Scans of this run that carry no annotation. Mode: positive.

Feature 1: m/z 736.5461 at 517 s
# 质荷比;相对强度
133.0892;430
383.1629;508
409.2724;412
416.0448;473
439.1979;999
444.3656;570
495.2593;771
499.1023;412
549.3165;438
550.3667;394
608.4037;675
609.2256;394
613.6206;438
647.4175;868
648.4114;605
652.0912;517
685.4590;447
693.8846;412
717.1458;526
722.4064;403
724.3752;403
733.7699;394

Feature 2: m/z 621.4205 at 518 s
# 质荷比;相对强度
123.0385;221
247.2073;164
285.0607;260
340.3541;212
361.2204;186
369.1661;160
376.3406;160
396.2391;156
411.1512;164
411.2158;173
453.1444;160
475.2493;190
495.2770;195
495.3479;164
496.2786;151
498.0005;208
520.3025;147
527.3543;186
583.3222;143
601.5422;147
619.4089;255
621.4206;999

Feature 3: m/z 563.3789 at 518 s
# 质荷比;相对强度
61.0826;107
115.9141;97
119.0987;100
158.1137;149
185.1436;135
194.1306;166
243.0600;124
273.1536;156
276.0694;97
337.0937;131
389.2416;121
391.3021;138
470.2983;104
510.5195;100
511.3969;142
515.3158;104
541.2577;121
560.3815;107
560.4616;128
561.2582;214
561.3959;342
563.3715;999

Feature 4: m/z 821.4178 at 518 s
# 质荷比;相对强度
58.9898;138
131.0876;128
146.0806;124
147.1000;112
158.0211;107
158.0954;999
158.1248;112
159.0976;188
160.1066;233
161.1084;792
162.1242;235
403.2749;133
490.3106;107
495.3257;105
683.4387;121
685.4290;640
685.5737;164
686.4421;369
687.4349;197
756.5024;107
818.8771;119
819.5322;183

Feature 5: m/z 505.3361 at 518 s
# 质荷比;相对强度
145.0959;166
209.0638;236
253.7853;38
255.1474;188
273.1569;279
278.2198;145
303.1532;242
336.2101;183
371.2571;129
380.9961;226
395.1899;172
437.6948;236
449.4024;166
457.4850;166
461.2732;204
474.4556;220
477.3865;199
502.3720;118
502.6128;97
503.3178;258
503.4163;75
505.3331;999

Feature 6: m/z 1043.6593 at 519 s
# 质荷比;相对强度
150.0916;111
535.2776;136
564.3275;109
647.4083;369
648.4229;324
648.4603;156
649.2806;131
662.4346;254
664.3098;125
684.8704;111
691.4118;766
691.9142;999
692.2346;122
692.4135;804
692.9097;383
693.4160;342
693.4815;120
693.5811;113
693.8976;249
700.9161;134
720.3672;281
721.3870;156

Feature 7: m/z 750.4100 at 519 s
# 质荷比;相对强度
198.1670;124
352.0789;110
418.2688;108
442.2454;117
487.1337;113
489.1958;135
568.2112;108
643.0253;115
647.4216;141
663.4681;141
685.4346;672
686.4415;296
692.4178;113
693.3500;252
694.3505;164
695.3490;130
709.3781;999
710.2761;110
710.3826;371
711.3795;493
712.3810;144
720.1716;119

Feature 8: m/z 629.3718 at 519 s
# 质荷比;相对强度
166.2061;483
246.1823;766
266.2112;999
269.1191;533
328.0846;833
349.1012;450
451.3919;483
492.1546;500
502.8894;583
524.4239;600
530.2698;766
546.3959;466
549.4802;566
563.3680;949
588.3372;583
612.7733;500
614.8246;550
626.4076;483
627.2847;516
627.3544;533
627.4591;633
627.5144;583

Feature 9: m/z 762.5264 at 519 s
# 质荷比;相对强度
55.0835;282
102.1253;330
239.8927;218
327.0723;393
336.6773;271
343.2206;276
399.1844;229
422.2880;229
439.2019;999
440.2071;271
495.2609;983
496.2679;340
551.3133;638
552.3199;542
607.3842;414
654.2790;218
666.4573;229
685.4214;244
725.3747;850
745.1799;266
757.7784;250
760.4971;218

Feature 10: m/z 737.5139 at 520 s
# 质荷比;相对强度
136.1143;352
434.7556;409
494.2586;385
495.2577;794
496.2529;589
551.3286;671
607.3895;663
608.3715;556
627.4591;319
647.4057;687
648.4061;352
648.4727;360
649.4260;393
673.9288;467
685.4112;344
685.4391;516
693.1564;385
712.2455;344
724.3922;336
735.2646;426
735.5198;999
735.8260;344

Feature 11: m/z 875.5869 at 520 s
# 质荷比;相对强度
81.9404;158
97.9157;161
136.0934;174
182.0712;155
210.0751;190
210.1357;164
211.1177;231
212.1420;180
212.2676;158
213.1364;983
214.1561;500
214.2266;171
214.2470;209
215.1214;679
215.1550;231
217.1028;999
218.1481;161
525.3359;161
685.4277;209
686.4365;193
765.1823;161
808.8492;171

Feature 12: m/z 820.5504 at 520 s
# 质荷比;相对强度
92.0961;123
146.0782;109
150.0477;121
157.0892;196
158.0960;999
159.0962;170
160.1117;149
161.1067;366
162.1256;182
163.1170;112
371.2264;109
465.8371;107
486.8569;116
495.2616;107
503.2733;114
564.6963;177
685.4308;924
686.4403;668
703.4285;107
763.9605;109
818.5125;123
818.8656;135

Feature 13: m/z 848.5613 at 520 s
# 质荷比;相对强度
107.0802;181
156.0706;157
168.0846;150
169.0615;153
170.0925;153
170.1476;201
173.1228;222
182.1550;153
185.1069;999
186.0922;266
186.1262;552
187.0941;280
189.1377;293
190.1588;256
462.2911;181
495.2629;338
685.4287;286
686.4440;324
807.9863;188
845.5840;317
846.0911;181
846.2478;174

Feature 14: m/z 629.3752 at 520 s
# 质荷比;相对强度
123.1136;140
197.1093;121
230.1141;144
240.9575;125
241.1306;180
285.3565;121
358.3511;140
388.2762;140
507.6140;160
534.4168;148
545.4240;160
565.3492;125
587.4059;117
619.3884;148
626.3785;137
626.6518;121
626.9009;121
627.3096;164
627.3965;180
627.4891;133
627.5290;133
629.3772;999

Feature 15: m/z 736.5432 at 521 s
# 质荷比;相对强度
113.0963;588
130.1641;739
243.1127;575
244.1628;671
278.1468;766
344.7083;602
393.1350;643
404.2108;807
409.2848;793
424.1716;643
451.7981;616
495.2570;971
551.3902;739
557.8448;588
566.3483;588
632.2797;602
649.4534;671
653.3019;588
663.4446;999
664.4755;698
712.9735;698
722.3820;780

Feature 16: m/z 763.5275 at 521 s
# 质荷比;相对强度
100.0712;265
102.1242;433
117.0161;260
321.1385;260
327.0796;382
432.2650;265
439.2014;612
440.2028;296
495.2622;999
496.2659;989
497.2724;255
551.3268;627
564.7626;275
607.3924;586
608.3820;316
611.8966;301
663.4323;423
709.3482;306
724.3976;275
725.3811;764
726.3782;280
760.5206;280

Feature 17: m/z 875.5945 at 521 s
# 质荷比;相对强度
123.0805;113
150.8680;111
182.9430;118
210.1819;131
211.1213;222
212.1389;249
213.1377;903
214.1579;759
215.1248;819
215.1520;160
216.0718;111
216.0922;170
216.1323;338
217.1006;999
495.2593;126
663.4600;126
685.4435;308
686.4290;276
687.4388;153
845.0618;133
871.9280;118
872.2625;121

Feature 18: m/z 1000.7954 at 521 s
# 质荷比;相对强度
200.9845;409
251.9274;363
271.1965;379
322.2630;333
338.1819;340
338.2218;401
341.2631;818
344.2014;424
393.1982;340
439.1967;401
495.2585;863
496.2718;643
502.1087;424
547.8625;386
551.3254;999
552.3414;401
607.3874;954
608.3976;636
663.4411;772
664.4527;538
665.4478;447
703.3917;363

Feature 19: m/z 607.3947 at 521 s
# 质荷比;相对强度
150.0891;302
173.0365;323
221.0712;280
251.0476;316
327.0797;740
327.2668;316
328.0793;532
360.2639;280
361.4398;280
383.1446;999
384.1378;280
439.2017;949
440.2068;719
445.2895;323
458.6565;352
495.2592;956
540.1978;338
551.3369;431
567.4572;503
604.3819;467
605.4137;582
607.3902;295

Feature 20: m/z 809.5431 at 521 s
# 质荷比;相对强度
93.0556;90
122.0844;89
145.0856;138
147.0892;351
148.1101;308
149.1099;152
150.0355;97
150.0891;140
150.1273;999
151.1197;216
296.6970;112
583.3751;97
607.3967;97
664.2830;129
665.3224;154
685.4233;94
686.4356;113
807.1915;92
807.5490;96
807.8759;99
808.0322;152
809.5363;99

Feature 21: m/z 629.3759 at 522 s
# 质荷比;相对强度
123.0142;84
139.0351;65
174.1510;58
199.1209;63
200.9140;70
241.1059;67
263.1577;67
313.2795;74
327.2885;82
328.2975;68
329.2065;77
361.0957;77
439.1994;55
473.2988;75
519.3179;104
538.2982;57
559.1384;68
605.6549;92
612.5764;68
626.4009;117
626.5374;58
629.3689;999

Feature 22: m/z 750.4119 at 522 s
# 质荷比;相对强度
302.0003;89
349.6966;92
387.2064;135
388.2091;90
447.1581;102
467.1441;92
495.2533;96
653.3146;102
655.3176;132
685.4349;867
686.4349;181
687.4412;111
693.3347;399
694.3578;191
695.3540;113
696.3496;194
709.3791;999
710.3806;760
711.3790;638
712.3903;248
713.3822;92
746.8547;90

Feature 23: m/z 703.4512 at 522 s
# 质荷比;相对强度
122.0954;465
183.0911;534
207.2088;445
320.1122;386
357.0713;495
439.2066;969
476.2219;386
495.2600;860
517.8267;386
591.3345;425
607.3921;821
609.3834;396
616.3755;445
618.4329;396
661.4438;653
664.2961;544
685.4397;534
686.4478;425
699.9396;534
700.8129;475
701.4069;999
701.4542;564

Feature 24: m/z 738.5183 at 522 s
# 质荷比;相对强度
118.0908;266
134.0946;283
136.1124;283
181.0899;328
369.1547;255
383.1316;261
384.1326;289
409.7642;266
495.2660;999
496.2654;261
505.3341;266
551.3205;666
607.3820;416
607.5275;277
685.4224;261
696.1206;255
712.1501;255
715.7826;255
735.4934;450
736.0153;255
736.1583;328
736.4841;577

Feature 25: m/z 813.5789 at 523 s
# 质荷比;相对强度
51.9775;111
69.9882;93
81.1137;99
107.8623;86
118.8491;83
131.0810;92
147.0937;187
148.0782;86
148.1124;308
149.1064;148
150.1273;999
151.1252;245
152.0684;83
152.1190;111
153.1404;104
437.2785;90
495.2668;150
509.3061;129
685.4393;275
686.5175;92
707.4747;95
810.0500;93

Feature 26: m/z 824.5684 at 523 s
# 质荷比;相对强度
133.0411;195
158.0924;418
159.1001;306
160.1098;195
161.1065;508
162.1262;613
163.1210;219
164.1025;292
164.1418;880
183.0615;205
217.0824;202
299.7286;191
495.2509;230
497.2675;174
607.3999;209
625.3870;181
663.4191;174
670.7035;198
685.4321;999
686.4382;679
687.4425;247
821.6111;338

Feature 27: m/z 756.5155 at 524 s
# 质荷比;相对强度
94.0632;999
101.0555;185
151.1247;230
263.1670;159
296.1038;162
315.0572;165
327.1260;182
423.2329;159
551.3267;217
673.4735;169
685.4282;924
686.4306;564
687.4445;217
688.4508;204
693.4335;217
712.3732;422
713.3594;195
713.4047;227
714.3779;198
753.4703;260
753.5100;315
753.7504;159

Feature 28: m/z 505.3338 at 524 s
# 质荷比;相对强度
117.0332;167
137.1378;257
155.0625;187
158.9682;194
161.0958;187
179.0653;249
200.1048;206
280.1651;171
289.2968;159
350.3739;171
365.6938;136
369.2460;132
374.9167;140
437.2155;163
437.2447;144
463.2951;155
465.3147;155
502.4152;187
503.3107;175
503.3462;167
503.3905;148
505.3305;999

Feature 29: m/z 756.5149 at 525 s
# 质荷比;相对强度
94.0632;504
95.0654;151
135.0111;160
229.1487;140
383.1940;149
451.9922;154
524.2321;149
525.2351;154
552.7038;149
657.3112;146
685.4296;242
686.4239;297
687.4452;160
696.3628;361
711.3570;245
711.3937;332
712.3777;999
713.3876;207
714.2914;151
753.4588;271
754.5057;149
754.8220;166

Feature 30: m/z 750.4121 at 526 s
# 质荷比;相对强度
153.8185;34
333.0630;60
387.2039;37
487.1796;33
631.4166;37
637.2997;46
653.3084;43
654.3138;48
655.2776;39
655.3183;43
656.2997;40
685.4443;65
693.3481;198
694.3658;112
695.3555;73
696.3560;53
701.9515;34
709.3767;999
710.3823;442
711.3777;487
712.3823;171
713.3895;54

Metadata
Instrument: maXis
Preparation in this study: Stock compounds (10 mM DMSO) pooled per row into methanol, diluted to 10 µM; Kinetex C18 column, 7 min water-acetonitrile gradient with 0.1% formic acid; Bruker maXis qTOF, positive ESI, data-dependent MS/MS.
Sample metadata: extract: methanol; run type: standard; dose: 10 µM
Data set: NIH Pharmacologically Active Library
